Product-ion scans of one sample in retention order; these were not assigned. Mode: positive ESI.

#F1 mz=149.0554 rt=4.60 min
strong (>30%): 105.0341 135.1026
medium (5-30%): 99.0037 106.0370 130.9851

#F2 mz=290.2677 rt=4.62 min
strong (>30%): 290.2660
medium (5-30%): 123.0794 145.0179 228.9816 231.0656 235.2030 242.2490 255.9025 266.9282 274.1894

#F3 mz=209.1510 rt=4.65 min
strong (>30%): 209.1533
medium (5-30%): 77.0366 84.9605 105.0335 105.0710 107.0493 122.0558 130.0853 149.0639 194.1231

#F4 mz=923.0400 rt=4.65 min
strong (>30%): 565.9623 677.9789 789.9918
medium (5-30%): 247.9323 248.9159 319.9300 321.9283 433.9421 453.9522 657.9728

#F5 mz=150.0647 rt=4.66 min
strong (>30%): 105.0355 134.0994 135.1043
medium (5-30%): 122.0938 133.0895 135.0801 136.1043 150.0663

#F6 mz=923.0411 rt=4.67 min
strong (>30%): 247.9346 321.9290 565.9656 677.9753 789.9903
medium (5-30%): 245.9372 248.9205 319.9333 451.9587 453.9467

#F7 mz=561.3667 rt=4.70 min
strong (>30%): 175.1319 207.0518 337.0804 337.1068 356.9887 368.8521 414.1598 442.9681 452.8678 468.7509

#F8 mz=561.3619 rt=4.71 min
strong (>30%): 561.3607
medium (5-30%): 164.9343 332.8778 416.6607 446.8156 465.0723 525.1945 535.0781 539.0179 539.5220

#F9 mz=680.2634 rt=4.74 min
strong (>30%): 337.1076 365.1342
medium (5-30%): 338.1047 339.1169 365.0771 366.1365 566.9840
weak (<5%): 584.9906 661.0651 678.0377

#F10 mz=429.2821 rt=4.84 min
strong (>30%): 429.2821
medium (5-30%): 149.0636 186.9618 197.0116 251.0229 281.0084 317.1015 346.8458 370.9588 377.0069

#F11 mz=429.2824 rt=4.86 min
strong (>30%): 429.2775
medium (5-30%): 183.1201 229.1168 275.1389 277.9062 327.8491 363.1342 371.2343 407.0551 411.2462

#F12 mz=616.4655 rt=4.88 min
strong (>30%): 117.0912 233.1742 300.3492 313.1807 337.1065 338.1183 365.1233 371.0253 579.0663 616.4739

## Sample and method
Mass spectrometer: maXis
Run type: blank
Title: Danone fermentation study
